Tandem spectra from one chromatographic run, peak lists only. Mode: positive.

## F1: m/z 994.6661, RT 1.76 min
mz	Abund
994.6788	100
496.3392	12
518.3222	11
522.3561	8
497.3442	6
498.3441	6
991.6766	5
499.3521	3
971.5986	3
952.5355	2
184.0743	2
987.5693	2
544.3329	2
459.2509	2
523.3574	1
478.3281	1
617.1874	1
992.6702	1
560.3073	1
972.6119	1
519.3297	1
479.3288	1

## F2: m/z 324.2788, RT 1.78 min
mz	Abund
324.2815	100
289.1712	12
279.0981	11
307.2473	8
223.1161	4
91.0611	2
97.0678	2
145.0931	2
307.2640	2
181.1040	2
163.1362	2
279.1608	2
271.2377	2
81.0733	1
69.0720	1
306.2457	1
306.2753	1
282.1839	1
201.0488	1
87.0436	1
282.1501	1
195.1075	1

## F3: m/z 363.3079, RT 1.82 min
mz	Abund
303.2170	100
251.0489	45
195.1188	13
363.3119	10
285.9426	5
153.0692	4
59.0638	3
177.1077	2
77.0425	2
133.0827	2
304.2152	2
345.1496	1
328.2470	1
304.2312	1
262.1280	1
231.1916	1

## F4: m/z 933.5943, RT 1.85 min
mz	Abund
933.5953	100
480.3088	28
454.2946	23
518.3179	18
519.3251	14
653.1354	12
339.2877	7
462.2989	6
652.1251	5
313.2749	4
545.3508	3
436.2833	2
459.2382	2
460.2555	2
544.3309	2
652.1597	2
609.1439	1
793.5071	1
419.2556	1
792.9993	1
608.1783	1
571.1768	1

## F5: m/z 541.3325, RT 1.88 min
mz	Abund
541.3328	100
504.3435	17
219.1745	11
104.1075	7
163.1119	6
457.1945	5
339.2852	5
339.3076	4
184.0719	4
321.2157	3
496.3351	3
480.2022	2
524.2997	2
524.3546	2
185.0743	2
225.0616	1
162.9443	1
86.1000	1
523.3532	1
445.2581	1

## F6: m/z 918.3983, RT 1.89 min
mz	Abund
918.3975	100
638.1577	89
594.1686	13
656.1696	8
521.1394	6
498.1497	1
579.1475	1

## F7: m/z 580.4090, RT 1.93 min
mz	Abund
522.3565	100
184.0726	23
439.3056	18
504.3452	6
104.1073	3
313.2721	1
339.2893	1
457.2107	1
518.2594	1

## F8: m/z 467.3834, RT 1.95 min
mz	Abund
467.3848	100
59.0637	28
319.1968	5
369.2151	4
416.0403	2
236.1536	2
416.0284	2
449.3036	2
348.1849	2
333.1494	2
281.1230	1
120.0950	1
432.0773	1
237.1594	1
407.1548	1
220.1188	1
331.1417	1
320.1973	1
303.2339	1
407.2759	1
137.0699	1
299.0712	1

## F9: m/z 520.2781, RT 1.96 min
mz	Abund
503.2567	100
447.1932	44
313.1214	24
184.0740	19
461.2537	8
283.1106	4
171.1175	4
369.1840	4
257.0582	3
227.0474	3
460.2469	2
133.0662	2
391.1283	2
175.0154	2
83.0505	2
104.1089	2
484.1179	1
457.1954	1
502.3304	1
419.2345	1
313.2757	1
124.9999	1

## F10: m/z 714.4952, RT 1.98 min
mz	Abund
282.2793	100
714.4932	88
300.2909	49
654.1257	27
362.2144	5
252.2677	4
610.1387	4
415.2099	3
532.3311	3
672.1307	2
264.2697	2
184.0755	2
654.3005	2
616.1724	2
211.2039	2
384.1856	2
697.2639	2
592.1493	1
614.1854	1
544.3334	1
184.1442	1
655.3283	1

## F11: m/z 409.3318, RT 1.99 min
mz	Abund
409.3307	100
165.0909	20
177.0901	13
391.3178	11
151.0767	10
321.2449	10
191.1031	10
163.0766	9
179.1051	7
219.1368	7
251.1642	7
293.2166	7
275.1982	7
307.2295	6
279.1972	6
237.1472	6
233.1542	6
71.0880	6
205.1249	5
303.2357	5
265.1792	5
57.0748	5

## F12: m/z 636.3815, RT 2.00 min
mz	Abund
184.0724	100
619.1813	19
574.1954	14
619.3611	8
576.2648	8
518.3257	6
515.1718	6
323.2337	6
124.9984	6
554.2666	5
313.2765	4
282.2781	4
618.1827	4
619.2007	3
554.2512	3
495.3568	3

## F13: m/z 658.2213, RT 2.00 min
mz	Abund
658.2229	100
616.1823	14
557.1512	7
617.1733	6
599.3452	3
599.2903	3
640.1742	2
638.1510	2
133.0870	2
184.0703	1
475.3009	1
89.0629	1

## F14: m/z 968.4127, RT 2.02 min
mz	Abund
968.4109	100
616.1764	68
638.1587	55
594.1669	6
656.1691	3
521.1418	3
438.3802	1
553.2548	1
617.1677	1

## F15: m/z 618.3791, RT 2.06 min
mz	Abund
618.3765	100
88.1142	29
559.1660	7
531.2749	4
500.1493	1
558.1644	1
88.0788	1
119.0854	1
557.1606	1
616.3847	1
263.1292	1
533.3405	1

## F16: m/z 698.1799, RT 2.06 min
mz	Abund
638.1574	100
698.1758	53
594.1638	24
521.1404	12
656.1666	7
498.1540	2
550.1738	2
636.1550	1
535.1543	1
579.1361	1

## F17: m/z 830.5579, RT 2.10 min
mz	Abund
830.5543	100
282.2792	55
300.2893	26
531.2751	7
252.2659	2
119.0860	2
532.3279	1
397.2002	1
264.2696	1
533.3265	1
211.2046	1
616.1747	1
265.2555	1
812.3503	1
812.5212	1

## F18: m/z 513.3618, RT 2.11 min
mz	Abund
513.3631	100
457.1451	14
184.0758	8
495.3545	6
453.1827	5
185.0750	5
186.0778	5
383.2689	4
306.2400	4
456.1255	4
495.3229	2
393.1314	2
105.1120	2
383.2585	2
104.1059	2
327.1984	2
456.1535	2
187.0846	1
393.1551	1
86.0998	1
511.7231	1
495.2331	1

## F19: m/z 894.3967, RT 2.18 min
mz	Abund
638.1570	100
894.3964	96
594.1693	17
656.1698	9
521.1402	8
498.1492	2
579.1444	1
550.1810	1

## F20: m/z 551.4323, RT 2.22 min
mz	Abund
295.1947	100
551.4340	73
534.2887	9
313.2043	3
119.0864	2
120.0900	1

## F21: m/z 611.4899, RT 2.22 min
mz	Abund
295.1951	100
551.4341	92
355.2148	3
313.2049	3
553.2541	2
569.4426	2

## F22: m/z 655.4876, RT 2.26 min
mz	Abund
535.4546	100
595.5132	56
301.2109	53
279.2157	41
377.2698	39
613.5202	27
655.4807	26
399.2099	18
637.3245	15
637.4016	13
619.3862	13
478.3514	13
553.4680	12
399.2294	10
573.3915	9
399.2886	9
301.2963	8
399.2509	8
618.1700	7
595.4501	6
339.2645	6
125.1055	6

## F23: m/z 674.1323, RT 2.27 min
mz	Abund
614.1787	100
674.1307	31
616.1799	23
638.1533	18
594.1725	7
555.1655	4
521.1420	3
515.3715	2
656.1781	1

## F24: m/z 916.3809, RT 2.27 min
mz	Abund
916.3771	100
660.1445	40
617.1857	10
616.1764	8
678.1536	5
616.1436	4
521.1406	2
678.1260	1
648.1318	1
856.3135	1
659.1447	1
544.1250	1
615.1681	1
615.1879	1
617.2229	1
184.0718	1

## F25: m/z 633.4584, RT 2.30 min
mz	Abund
633.4535	100
616.1759	62
573.4161	9
351.2262	6
571.1770	5
557.1666	5
498.1511	5
615.1663	2
573.1575	2
560.1469	2
555.1453	1
556.1511	1
573.2646	1
497.1488	1
102.1286	1

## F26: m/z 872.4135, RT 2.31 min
mz	Abund
616.1759	100
617.1782	13
854.5519	3
812.5166	2
618.1719	1
572.1946	1
557.1702	1
836.5350	1
812.1083	1
812.4100	1

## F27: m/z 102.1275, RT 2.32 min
mz	Abund
60.0484	100
102.1293	73
60.0854	9
58.0689	7
74.0988	3
72.0858	2

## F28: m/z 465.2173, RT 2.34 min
mz	Abund
235.1470	100
331.1464	88
345.2090	69
220.1247	52
465.2157	30
223.1464	30
225.0666	22
405.2352	19
237.1626	19
361.1963	16
299.1150	9
313.1274	8
251.1421	8
119.0890	8
405.2090	6
321.2106	6
145.0965	5
208.1240	5
143.0847	4
281.1039	4
209.1254	3
131.0828	2

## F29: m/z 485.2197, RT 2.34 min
mz	Abund
485.2232	100
429.1571	45
305.2326	41
365.2900	15
365.2517	13
223.0526	12
425.3222	10
327.2253	6
425.1162	6
426.1191	4
159.0787	4
205.0467	4
279.1125	4
271.2099	4
417.1533	4
470.0850	3
426.0975	3
425.3568	3
411.0715	3
373.1099	3
321.2106	2
297.1221	2

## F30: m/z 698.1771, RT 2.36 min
mz	Abund
638.1559	100
698.1777	60
594.1637	17
521.1400	12
660.1416	5
656.1599	4
515.3680	3
617.1703	3
498.1559	2
579.1507	2
550.1749	2
656.1840	2
639.3404	2
662.1678	1

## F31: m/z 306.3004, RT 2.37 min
mz	Abund
289.2743	100
306.2986	85
107.0716	72
89.0612	32
113.0584	17
71.0881	17
219.1755	12
271.1562	9
165.0935	7
120.0840	6
289.1339	3
246.9733	3
246.0758	3
57.0706	1

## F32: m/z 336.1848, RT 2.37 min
mz	Abund
336.1855	100
334.1704	13
193.0812	2
150.0194	2
234.1150	2
152.0332	1

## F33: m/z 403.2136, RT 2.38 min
mz	Abund
403.2081	100
343.2065	19
343.1938	12
321.2075	8
59.0597	3

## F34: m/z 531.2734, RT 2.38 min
mz	Abund
472.3095	100
531.2784	94
119.0853	42
428.2834	16
471.2989	15
342.3081	13
133.0652	11
263.1279	11
397.1933	9
307.1160	8
411.1821	8
472.1113	7
161.0166	7
279.1148	7
104.1085	6
380.1926	6
105.1076	4
235.1483	3
341.3077	3
348.3210	3
131.0059	3
397.2109	3

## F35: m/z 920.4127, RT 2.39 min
mz	Abund
920.4126	100
638.1574	91
594.1669	13
656.1698	7
521.1381	7
498.1504	1

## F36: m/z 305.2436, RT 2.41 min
mz	Abund
305.2397	100
288.1140	3
263.1186	3
245.9877	2
221.1420	1
204.1086	1
114.0610	1
113.0600	1

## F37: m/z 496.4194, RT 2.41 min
mz	Abund
496.4191	100
283.1751	70
184.0735	41
479.3936	19
478.3275	17
133.0855	16
89.0612	9
177.1123	9
104.1094	7
125.0001	3
239.1476	3
313.2700	2
86.0986	2
195.1208	1
419.2489	1
258.1113	1
341.2994	1
221.1378	1
166.0641	1

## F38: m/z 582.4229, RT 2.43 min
mz	Abund
524.3698	100
582.4245	12
184.0735	12
506.3590	8
300.2886	3
104.1083	2

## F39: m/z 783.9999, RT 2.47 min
mz	Abund
524.3717	100
784.0093	27
543.3486	8
506.3572	7
184.0733	5
487.2857	4
525.3781	4
104.1096	3
583.2103	2
501.3079	2
501.7933	1

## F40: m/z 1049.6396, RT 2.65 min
mz	Abund
413.3242	100
1049.6339	40
989.5374	16
413.2689	8
659.2896	7
546.3472	4
525.3760	2
929.5410	2
524.3708	1
736.4135	1
988.5485	1

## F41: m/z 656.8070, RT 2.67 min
mz	Abund
639.3091	100
637.3038	74
581.2419	36
583.2534	34
656.8054	31
640.3165	17
525.1761	13
654.3274	12
582.2381	7
638.3090	5
584.2561	5
526.1862	4
648.2929	4
527.1780	3
348.2263	3
597.3294	3
582.2759	3
313.2721	3
348.3132	3
393.0849	2
582.2507	2
338.0302	2

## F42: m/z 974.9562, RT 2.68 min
mz	Abund
637.3054	100
659.2828	69
974.9528	65
581.2490	14
704.5140	13
654.3314	9
638.3174	8
617.1824	6
660.2786	6
618.1652	6
616.1740	5
654.3560	4
966.4422	4
546.3604	3
644.3163	3
703.5234	3
525.1874	3
643.3126	3
660.3088	3
639.3381	2
638.3004	2
704.5553	2

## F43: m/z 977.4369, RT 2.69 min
mz	Abund
977.4252	100
659.2931	79
669.1008	13
669.0797	8
687.1132	7
618.1972	6
616.1740	6
341.1774	6
572.3524	5
933.3817	4
660.2821	3
615.1514	3
696.3530	2

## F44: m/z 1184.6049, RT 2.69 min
mz	Abund
531.2741	100
1184.5992	45
637.3021	24
654.3312	8
548.3035	7
397.2030	5
411.1787	3
119.0871	2
581.2450	2
307.1180	2
547.3572	1
263.1279	1
546.3560	1

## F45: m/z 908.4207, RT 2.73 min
mz	Abund
908.4103	100
638.1588	84
594.1613	15
656.1660	6
521.1370	5
616.1772	3
905.5292	2
578.2273	1
498.1530	1
848.2419	1
848.4844	1

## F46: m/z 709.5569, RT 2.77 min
mz	Abund
379.2818	100
353.2668	99
709.5600	16
691.4390	1

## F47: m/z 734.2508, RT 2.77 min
mz	Abund
616.1756	100
638.1568	28
674.2291	16
734.2518	6
594.1662	5
521.1395	3
557.1621	2
656.1713	2
617.1661	1
674.1718	1

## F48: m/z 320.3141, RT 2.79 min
mz	Abund
107.0721	100
303.2915	69
89.0620	38
320.3188	35
237.1637	14
227.2422	9
200.0636	9
57.0735	8
303.2498	5
98.9759	4
71.0863	3
260.1147	3
303.2691	3
303.1531	2
119.0913	2
59.0672	2
236.1100	2
88.0803	2
63.0439	1

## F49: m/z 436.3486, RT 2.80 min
mz	Abund
436.3487	100
419.2540	96
149.0229	14
181.0237	11
125.0037	8
391.2990	7
251.0476	5
391.2665	4
365.3337	4
184.0725	4
127.0913	3
213.9315	3
167.0321	3
279.1685	2
57.0722	2

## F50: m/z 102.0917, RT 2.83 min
mz	Abund
60.0482	100
102.0936	84
60.0851	18
58.0682	8
74.0984	6
72.0830	2

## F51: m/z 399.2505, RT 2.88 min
mz	Abund
399.2465	100
199.0721	24
338.9704	23
299.1642	21
256.9684	12
98.9742	4
363.2702	3
325.2013	3
223.0964	3
59.0635	2
101.0928	2
225.0856	2
207.0381	2
101.1044	1
57.0785	1
57.0713	1
125.0003	1

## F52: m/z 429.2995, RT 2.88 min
mz	Abund
429.3028	100
411.3244	12
341.0069	5
411.2266	4
369.2125	3

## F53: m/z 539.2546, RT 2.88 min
mz	Abund
539.2507	100
159.0797	41
477.2405	10
175.0145	10
231.0785	10
253.1194	7
185.0733	6
357.0733	5
107.0501	5
521.3840	5
144.0576	5
269.0009	5
184.0695	4
131.0479	3
131.0837	3
479.1764	2
371.0943	2
145.0537	2
141.0618	2
479.2614	2
479.2027	2
483.1898	2

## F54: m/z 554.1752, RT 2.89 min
mz	Abund
371.1007	100
355.0697	71
223.0630	25
554.1751	23
281.0496	21
266.9982	20
207.0321	10
537.1428	7
297.0852	6
519.1382	5
341.0197	4
445.1178	4
420.1865	3
429.0902	2
73.0493	2
268.9814	2
537.1702	2
265.0177	1
285.0071	1

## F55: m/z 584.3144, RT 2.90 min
mz	Abund
584.3120	100
539.2531	86
159.0813	19
483.1933	9
231.0773	5
175.0127	5
253.1243	5
107.0497	3
131.0892	2
371.1011	2
373.0901	2
372.1082	1
220.1824	1
507.3338	1
371.2344	1
521.1410	1
219.1805	1
460.2139	1

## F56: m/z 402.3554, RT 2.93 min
mz	Abund
402.3509	100
385.3368	12
197.1912	9
225.1821	7
189.1631	7
207.1789	7
353.3090	7
269.2461	5
243.1891	4
133.1056	3
109.1036	3
88.1149	3
161.1338	3
132.1337	3
225.1885	3
133.0625	2
125.0970	2
95.0887	1
243.2041	1
184.0771	1
81.0739	1

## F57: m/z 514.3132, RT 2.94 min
mz	Abund
514.3159	100
100.1144	17
455.2658	14
403.0403	9
484.1233	7
119.0868	6
419.0788	5
415.1909	5
135.0652	5
415.2260	4
135.0812	4
321.2035	3
83.0876	3
324.9822	2
91.0591	2

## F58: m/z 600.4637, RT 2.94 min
mz	Abund
600.4633	100
415.2624	11
540.2476	10
583.4539	9
133.0867	7
89.0622	4
582.4247	4
412.3067	4
177.1135	3
538.1926	3
518.3273	3
415.2361	3
411.3081	1

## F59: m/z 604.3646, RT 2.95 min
mz	Abund
604.3639	100
74.0983	30
531.2664	17
411.1664	11
587.3300	9
435.1858	9
587.3480	8
119.0874	7
487.2795	6
546.3572	5
397.2094	5
544.1387	4
544.1124	2
397.1878	2
133.0678	2
263.1330	1
119.0792	1
386.1698	1

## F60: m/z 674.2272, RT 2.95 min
mz	Abund
614.1810	100
616.1788	50
674.2241	13
638.1646	4
555.1626	4
557.1646	2
555.1773	1
555.1879	1
549.0135	1

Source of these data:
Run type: pooled QC
Method: positive mode
Data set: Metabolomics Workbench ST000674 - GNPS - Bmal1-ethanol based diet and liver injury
